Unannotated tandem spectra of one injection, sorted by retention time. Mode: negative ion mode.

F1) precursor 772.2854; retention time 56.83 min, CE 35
269.0615[40]
270.1491[8]
308.1543[8]
501.3378[6]
545.2256[100]
546.3072[53]
563.3018[5]
722.2767[4]
736.3737[4]
740.2565[14]
754.3368[7]

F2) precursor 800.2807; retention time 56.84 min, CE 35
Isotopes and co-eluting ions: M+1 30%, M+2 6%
254.0783[15]
290.1256[8]
308.1934[5]
323.2822[5]
375.2459[5]
377.1276[35]
401.1843[5]
419.0567[5]
426.3392[8]
444.2361[8]
452.1908[15]
470.2839[16]
488.2296[54]
505.5330[7]
506.2529[100]
507.1555[7]
524.1830[8]
542.1756[25]
635.2181[6]
671.2303[18]
702.1303[5]
725.4094[6]
738.4514[6]
746.3100[18]
756.3863[7]
764.1945[27]
781.8156[37]
782.4556[85]

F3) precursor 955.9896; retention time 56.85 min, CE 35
523.4445[11]
569.4799[4]
613.5023[10]
731.5484[5]
793.5375[100]
794.5016[13]
835.5067[4]

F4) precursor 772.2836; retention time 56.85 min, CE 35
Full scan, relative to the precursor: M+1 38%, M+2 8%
269.0427[48]
270.1325[13]
308.1573[17]
431.3302[3]
501.3475[6]
502.3879[4]
545.2343[100]
546.2889[74]
563.2808[4]
564.2197[3]
596.3333[6]
654.3525[6]
680.2050[5]
710.3064[4]
722.2986[5]
736.2286[7]
740.2438[23]
753.9147[9]

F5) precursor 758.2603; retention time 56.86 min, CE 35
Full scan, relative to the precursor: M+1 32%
306.0454[5]
307.2927[3]
308.2581[6]
405.2999[8]
449.1681[5]
451.2516[3]
452.2403[7]
563.3083[3]
582.2401[21]
583.2557[68]
663.3259[4]
715.5491[12]
723.1398[34]
741.2259[100]

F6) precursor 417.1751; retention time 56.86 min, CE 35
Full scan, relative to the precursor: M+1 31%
137.8694[62]
139.0042[96]
148.9456[28]
169.0674[12]
193.1562[8]
195.1249[6]
211.1417[11]
213.1772[6]
217.2094[67]
219.2442[56]
221.2042[69]
225.0315[5]
231.2318[5]
253.1078[52]
257.2611[60]
259.2921[18]
261.2472[81]
271.0427[25]
275.2065[11]
278.8586[7]
293.2348[100]
311.2181[57]
345.3863[6]
353.2238[6]
359.0888[8]
371.0851[7]
373.2208[10]
399.1682[44]

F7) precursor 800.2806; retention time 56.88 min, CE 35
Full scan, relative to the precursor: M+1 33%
254.0527[10]
290.1214[7]
308.1195[6]
323.1703[10]
377.1466[24]
383.1974[7]
408.2394[6]
419.0916[10]
426.3286[7]
434.2332[4]
444.2448[10]
452.2538[11]
462.2432[7]
470.3073[16]
488.2050[41]
506.1881[93]
507.2172[5]
524.2622[8]
542.2977[23]
635.4039[6]
671.3164[17]
738.3856[13]
746.4220[12]
756.4462[6]
763.4645[6]
764.3174[24]
781.5117[24]
782.3152[100]

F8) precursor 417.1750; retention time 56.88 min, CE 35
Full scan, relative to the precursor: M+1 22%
137.8805[39]
138.9744[92]
148.9872[17]
169.0837[10]
193.1881[6]
211.0543[12]
213.1411[5]
217.2001[47]
219.2002[65]
221.1963[69]
225.1498[5]
228.9803[9]
231.1982[7]
253.0909[46]
257.2270[72]
259.2095[26]
261.3079[84]
271.1018[32]
275.2458[11]
279.3144[8]
293.2145[100]
295.1683[5]
311.2061[62]
329.1365[5]
353.2611[5]
371.2235[9]
372.9876[6]
399.2500[36]

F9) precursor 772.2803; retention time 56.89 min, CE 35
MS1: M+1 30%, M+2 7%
269.0742[45]
270.1678[11]
308.1177[23]
501.2848[7]
545.2471[100]
546.2575[56]
563.3511[6]
596.3729[8]
654.3040[3]
680.2258[3]
722.2679[5]
736.3895[9]
740.1968[21]
754.1646[13]

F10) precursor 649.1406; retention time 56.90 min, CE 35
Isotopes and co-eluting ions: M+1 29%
272.2903[4]
312.9542[3]
375.2831[5]
424.0604[3]
546.3219[4]
576.8727[4]
603.5602[13]
605.2596[100]
630.6817[5]
631.3708[7]

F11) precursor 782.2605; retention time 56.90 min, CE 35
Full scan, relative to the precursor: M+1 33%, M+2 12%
508.3096[15]
606.3546[100]
722.2675[7]
738.4442[9]
764.3782[11]

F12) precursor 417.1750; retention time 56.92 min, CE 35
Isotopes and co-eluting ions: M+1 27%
137.1313[7]
137.9490[33]
138.8837[100]
149.1404[16]
169.0695[13]
175.0396[8]
211.1614[14]
213.2359[8]
217.2041[47]
219.1953[48]
221.2185[62]
231.2733[5]
235.2437[10]
250.9750[5]
253.1280[45]
257.3154[57]
259.2928[18]
261.2498[76]
271.2417[20]
275.2853[7]
277.2119[7]
279.2167[12]
293.2288[91]
311.2395[45]
337.2532[5]
359.3250[5]
371.2041[6]
399.2063[34]

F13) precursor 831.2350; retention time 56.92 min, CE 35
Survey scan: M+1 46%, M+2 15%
290.0919[3]
323.2047[4]
377.1998[16]
378.2823[3]
452.1910[5]
470.2581[4]
488.1768[12]
489.2106[4]
506.2712[52]
507.2585[8]
701.2778[9]
754.4683[4]
776.3886[5]
787.2670[100]
794.3265[6]
798.1993[13]
799.2625[6]
812.2593[35]
813.3810[11]

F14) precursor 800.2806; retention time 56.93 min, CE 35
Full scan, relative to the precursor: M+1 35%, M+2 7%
254.1223[6]
290.1838[5]
308.1885[5]
323.1448[6]
341.2117[5]
377.1978[17]
383.2681[5]
419.2779[6]
426.2034[4]
444.2027[7]
452.2610[10]
470.2225[10]
471.3316[5]
488.1949[31]
489.1221[5]
506.1953[71]
507.2725[17]
542.2141[22]
671.2742[18]
672.2364[7]
713.4237[5]
738.3161[10]
746.2498[9]
756.3486[5]
764.3089[18]
765.2916[5]
782.3295[100]
783.3755[51]

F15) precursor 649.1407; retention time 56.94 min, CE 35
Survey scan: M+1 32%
272.2692[4]
519.6555[9]
520.3073[4]
525.1686[3]
537.1254[3]
557.0939[3]
603.5731[3]
605.2225[100]
630.3737[4]
631.4850[5]

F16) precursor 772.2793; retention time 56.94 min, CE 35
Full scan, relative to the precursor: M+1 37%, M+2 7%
269.1139[20]
270.1801[10]
271.2701[9]
272.0759[16]
308.1338[65]
309.1602[35]
545.2628[41]
546.2962[59]
547.3200[59]
563.4025[7]
565.3680[14]
589.3560[8]
597.3860[10]
622.6285[7]
643.2695[8]
673.2884[6]
681.6201[10]
697.0689[15]
704.3050[8]
711.3096[6]
713.2458[16]
723.0015[20]
729.3712[17]
737.2659[64]
741.2432[100]
748.5090[11]
754.1356[9]
755.2009[49]

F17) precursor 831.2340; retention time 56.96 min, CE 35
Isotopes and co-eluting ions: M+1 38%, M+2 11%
323.1829[5]
377.2653[13]
452.1075[4]
462.3151[3]
488.1612[13]
489.2737[4]
506.2101[33]
507.2295[7]
701.3526[4]
786.6623[10]
787.4220[100]
798.4289[10]
812.3061[22]
813.3559[9]

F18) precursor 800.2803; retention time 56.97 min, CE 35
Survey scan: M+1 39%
254.2035[8]
323.2183[6]
341.2673[6]
377.1671[17]
383.2024[6]
408.3659[7]
418.9598[11]
444.2754[11]
452.1880[15]
453.2633[6]
470.1109[23]
471.2949[7]
488.1849[40]
489.2601[10]
506.2133[100]
507.3188[30]
542.2494[23]
543.2493[11]
671.3895[15]
672.4435[10]
739.3543[11]
746.4510[7]
747.4512[10]
757.5411[6]
764.2638[14]
765.2398[14]
782.3698[85]
783.4144[74]

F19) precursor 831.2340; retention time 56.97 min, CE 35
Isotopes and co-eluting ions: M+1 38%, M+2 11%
377.3582[7]
378.3041[4]
488.3012[5]
506.3476[11]
507.2938[14]
559.5757[3]
655.3909[3]
701.5025[3]
748.3187[3]
777.5094[4]
781.2842[5]
786.7106[10]
787.3617[81]
788.2920[100]
799.2961[16]
800.3375[7]
813.3711[21]
814.3630[13]

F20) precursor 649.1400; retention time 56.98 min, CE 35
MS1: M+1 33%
398.2289[3]
417.2287[4]
439.3035[4]
449.2906[4]
557.0537[3]
602.7967[12]
605.2296[100]
630.1508[4]
631.1890[4]
633.0331[9]

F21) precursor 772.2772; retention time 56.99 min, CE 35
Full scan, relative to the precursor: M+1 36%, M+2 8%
268.9952[13]
271.1292[9]
308.1769[100]
309.1776[26]
311.2150[7]
421.3578[8]
545.1434[16]
546.3607[55]
547.3304[29]
597.4629[22]
598.8206[8]
623.1738[8]
626.9940[13]
681.2984[16]
684.6736[14]
693.3053[8]
697.3415[13]
711.0722[28]
722.9549[19]
725.5249[10]
726.9234[13]
727.6504[8]
728.9465[14]
736.4544[11]
737.4461[35]
740.8881[51]
741.5562[48]
755.1696[52]

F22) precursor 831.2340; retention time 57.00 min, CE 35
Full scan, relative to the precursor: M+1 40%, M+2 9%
377.1931[5]
488.3358[4]
506.3217[12]
507.1556[4]
701.3754[3]
787.2592[100]
798.2347[5]
812.3301[13]

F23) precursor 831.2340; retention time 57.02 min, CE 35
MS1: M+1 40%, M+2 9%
506.1448[6]
507.3007[5]
787.2830[100]
788.3761[56]
799.2916[4]
813.2875[13]
814.3441[6]

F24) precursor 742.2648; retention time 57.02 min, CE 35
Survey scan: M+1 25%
566.2844[19]
624.3553[4]
664.3361[13]
688.1784[3]
694.3944[5]
706.3160[49]
724.2394[100]

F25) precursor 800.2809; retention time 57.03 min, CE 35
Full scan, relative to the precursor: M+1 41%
254.1802[11]
323.2318[8]
377.2437[14]
378.1915[7]
390.1417[8]
408.2139[6]
419.3493[6]
434.3397[5]
444.1182[6]
452.3012[7]
470.2079[10]
488.1785[38]
489.1576[8]
506.2146[81]
507.2822[18]
542.2906[20]
671.3571[12]
672.2659[8]
713.1613[8]
738.3394[6]
739.3729[6]
746.3688[9]
747.5031[8]
756.4476[6]
764.3297[18]
765.3216[7]
782.2897[100]
783.3493[56]

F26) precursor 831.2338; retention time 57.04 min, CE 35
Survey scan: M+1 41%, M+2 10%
787.2901[100]
788.2977[27]

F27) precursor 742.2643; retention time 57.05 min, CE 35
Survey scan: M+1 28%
566.3083[17]
624.4559[3]
642.3538[5]
664.2833[13]
688.2037[3]
694.4033[7]
706.3161[53]
724.2089[100]

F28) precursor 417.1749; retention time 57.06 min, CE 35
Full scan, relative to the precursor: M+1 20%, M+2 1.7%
137.9508[40]
138.9887[100]
149.0733[15]
149.9865[10]
211.2519[9]
217.0669[34]
218.2461[25]
219.1601[34]
220.1216[19]
221.2012[37]
222.2189[37]
225.0925[11]
253.1714[37]
254.1956[15]
257.2093[24]
258.2166[30]
259.2641[14]
261.2848[43]
262.2407[34]
271.1671[34]
272.1291[10]
279.3042[12]
293.1744[64]
294.2813[52]
311.2175[56]
312.2875[26]
399.1785[28]
400.1524[28]

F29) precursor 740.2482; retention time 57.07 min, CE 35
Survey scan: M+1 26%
272.0754[6]
308.1056[13]
564.2463[37]
566.3389[69]
640.2464[7]
662.4965[4]
678.3769[4]
680.1936[4]
692.3926[9]
696.4077[7]
704.3253[35]
710.4736[8]
722.3144[100]

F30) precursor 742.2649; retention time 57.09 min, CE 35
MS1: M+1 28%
566.2526[22]
624.3490[3]
642.3701[4]
664.3907[12]
688.4523[4]
694.4402[7]
697.6850[4]
706.3050[53]
724.2167[100]

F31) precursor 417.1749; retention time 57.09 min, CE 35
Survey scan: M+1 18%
137.9751[48]
138.9713[100]
139.9918[28]
149.1076[9]
150.1141[22]
211.2426[10]
212.1714[10]
217.1478[19]
218.1456[38]
219.2501[37]
220.1494[44]
221.1010[37]
222.2200[43]
253.0889[36]
254.1661[19]
257.1101[14]
258.1823[43]
260.2623[11]
261.2086[38]
262.2351[66]
271.1063[34]
272.2287[21]
293.3400[39]
294.2806[52]
311.1335[27]
312.1870[48]
399.0301[19]
400.3101[53]

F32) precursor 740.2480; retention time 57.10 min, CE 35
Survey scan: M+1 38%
272.1985[7]
308.1467[21]
402.3594[4]
431.3412[4]
564.2416[55]
566.3466[83]
622.2990[4]
640.3846[6]
660.3605[5]
662.4228[6]
678.3327[6]
680.3880[5]
686.3007[3]
696.4422[6]
704.2003[34]
710.2923[5]
722.3256[100]

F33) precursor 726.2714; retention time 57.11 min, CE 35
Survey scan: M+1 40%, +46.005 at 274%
254.1168[7]
272.1001[12]
290.0636[3]
308.2136[44]
317.2238[9]
408.1028[3]
528.6636[3]
550.2385[6]
564.4111[14]
590.3599[5]
597.5993[4]
607.6619[8]
608.3148[100]
626.1755[33]
646.5020[4]
664.4151[7]
666.3657[12]
678.3932[8]
682.2429[7]
690.2539[35]
696.4415[4]
703.8802[5]
708.2743[40]

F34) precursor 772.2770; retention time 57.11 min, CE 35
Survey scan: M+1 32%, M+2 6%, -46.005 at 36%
308.2510[39]
309.0768[9]
442.2953[9]
474.5060[8]
546.2285[16]
579.1487[15]
596.4095[12]
597.4293[55]
599.4130[8]
605.1832[12]
623.1837[9]
654.7405[8]
655.4415[13]
673.4698[23]
693.2591[17]
697.2628[17]
713.1937[21]
725.2673[24]
729.1696[96]
731.3608[23]
737.2368[81]
741.2247[100]
741.8903[9]
743.1480[15]
750.2560[18]
753.3227[11]
754.6995[16]
755.3478[90]

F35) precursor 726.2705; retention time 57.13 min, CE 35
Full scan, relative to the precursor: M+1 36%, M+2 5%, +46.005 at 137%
254.1407[3]
272.1762[5]
290.0346[4]
308.1189[31]
317.2985[12]
528.3910[4]
564.3134[13]
590.3537[7]
607.1181[5]
608.3828[100]
626.2856[27]
664.3248[5]
666.3274[8]
678.2448[3]
690.4089[11]
708.2979[18]

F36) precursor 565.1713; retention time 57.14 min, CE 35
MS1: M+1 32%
209.1784[4]
239.0352[7]
249.0830[5]
269.1809[9]
270.0979[13]
271.0848[11]
283.1252[19]
313.0059[7]
315.1793[26]
324.2786[12]
341.9698[6]
352.9752[4]
355.2510[9]
368.7493[7]
369.3608[25]
373.2235[28]
385.1387[51]
386.2087[23]
433.2021[6]
469.2571[6]
493.2748[23]
503.1861[11]
505.3906[14]
517.2896[16]
521.3027[27]
535.2566[100]
546.5834[5]
547.4055[12]

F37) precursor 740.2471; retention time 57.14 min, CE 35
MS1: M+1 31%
272.1822[10]
308.0973[13]
309.3668[4]
431.1506[3]
441.4498[3]
467.0905[5]
520.4548[3]
562.3517[6]
563.6972[11]
564.3517[100]
566.2181[62]
600.4839[3]
622.3029[4]
640.4045[9]
660.5096[7]
662.3888[4]
678.4054[8]
680.2805[5]
686.3564[4]
692.4747[8]
696.4210[3]
704.3470[51]
710.3467[3]
722.2503[94]

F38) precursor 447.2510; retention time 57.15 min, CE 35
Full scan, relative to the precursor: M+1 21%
279.2800[100]

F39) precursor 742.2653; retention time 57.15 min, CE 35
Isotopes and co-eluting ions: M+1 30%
545.3506[4]
566.3003[3]
567.2505[11]
665.1746[13]
689.4059[4]
695.2277[5]
699.2773[16]
706.7750[6]
707.4142[39]
724.6251[7]
725.2371[100]

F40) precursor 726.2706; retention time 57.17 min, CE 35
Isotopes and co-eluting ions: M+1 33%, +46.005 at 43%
254.1324[5]
272.1828[4]
290.1408[5]
308.1389[31]
317.2882[14]
546.2977[3]
564.2270[18]
590.3818[7]
608.2276[100]
626.3248[19]
682.3940[4]
690.4529[4]
707.7819[3]
708.4084[5]

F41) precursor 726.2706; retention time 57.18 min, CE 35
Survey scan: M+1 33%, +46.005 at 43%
254.1592[4]
290.1454[6]
308.2089[30]
317.3095[10]
564.2629[13]
565.3359[3]
590.3540[5]
608.3020[100]
609.3444[24]
626.3146[20]
627.3751[7]
664.2370[3]
708.2775[11]

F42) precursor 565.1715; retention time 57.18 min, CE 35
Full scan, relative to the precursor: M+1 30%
239.0777[6]
269.1821[6]
270.1230[8]
271.1159[8]
283.1442[19]
295.1659[6]
313.1693[11]
315.2898[21]
324.2197[4]
342.1769[4]
353.3214[4]
355.1531[8]
369.1638[28]
371.2285[4]
373.2016[33]
385.2037[46]
386.1721[14]
463.1271[5]
493.2502[22]
502.0706[3]
503.3137[3]
505.2476[13]
517.3618[7]
521.3158[9]
535.2214[100]
547.1088[10]

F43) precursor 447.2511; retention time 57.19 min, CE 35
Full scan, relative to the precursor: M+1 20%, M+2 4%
279.2735[100]

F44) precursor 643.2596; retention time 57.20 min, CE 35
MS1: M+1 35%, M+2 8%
599.4452[100]

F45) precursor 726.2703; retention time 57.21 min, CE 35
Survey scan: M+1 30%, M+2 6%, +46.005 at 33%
254.1818[3]
290.1310[3]
308.1831[25]
317.3363[9]
564.3139[13]
590.2912[4]
608.2609[100]
609.3126[7]
626.2650[20]
627.3090[3]
708.2286[4]

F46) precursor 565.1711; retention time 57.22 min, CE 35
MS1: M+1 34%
179.0799[4]
239.1157[8]
269.1596[20]
270.1748[13]
271.1498[4]
283.0186[23]
295.1017[4]
313.0786[7]
315.0614[45]
324.2212[9]
342.0582[5]
354.9604[11]
357.3959[5]
369.2614[24]
371.1830[6]
373.2519[20]
385.1512[41]
386.1042[17]
463.1323[4]
483.3660[5]
485.4262[7]
493.2781[24]
503.1636[4]
505.3635[10]
517.3658[16]
521.2526[10]
535.2808[100]
547.2302[13]

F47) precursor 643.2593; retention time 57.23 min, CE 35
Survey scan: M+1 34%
599.3157[100]

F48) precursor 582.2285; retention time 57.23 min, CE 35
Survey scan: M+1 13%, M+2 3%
272.1598[15]
286.1380[32]
308.1574[7]
309.2409[6]
368.3275[5]
412.2036[18]
430.1330[100]
438.2806[12]
484.4587[3]
520.3661[14]
546.0963[3]
564.1285[19]

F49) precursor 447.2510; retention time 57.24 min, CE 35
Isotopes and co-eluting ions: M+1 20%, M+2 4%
279.2454[100]

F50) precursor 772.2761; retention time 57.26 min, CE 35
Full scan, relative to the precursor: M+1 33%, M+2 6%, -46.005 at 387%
269.2022[10]
270.0124[6]
308.0450[34]
337.2492[5]
437.1678[7]
499.2701[7]
545.2285[34]
546.3254[9]
563.2485[5]
564.2469[22]
578.3144[5]
592.3066[7]
596.2721[28]
636.0453[7]
640.3947[5]
654.3884[55]
672.3701[11]
692.3062[7]
710.3109[11]
712.2307[20]
722.3423[20]
724.2996[13]
727.6162[29]
728.5041[12]
736.4142[69]
740.1566[100]
749.5931[7]
754.1252[65]

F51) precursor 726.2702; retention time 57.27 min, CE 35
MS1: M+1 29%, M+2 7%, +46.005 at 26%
254.0571[4]
308.0792[18]
309.1387[8]
317.1995[6]
547.2006[3]
564.4277[5]
565.4034[16]
566.3730[3]
609.1734[100]
610.3261[23]
627.3630[23]
628.4662[6]
683.4008[4]
709.3397[8]

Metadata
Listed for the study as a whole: Petroselinum crispum, blank sample
MS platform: LTQ-FT (Thermo Fisher Scientific)
Run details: tissue: root; cultivar: Paramount; organism: Petroselinum crispum
Study: LC-MS analysis of parsley
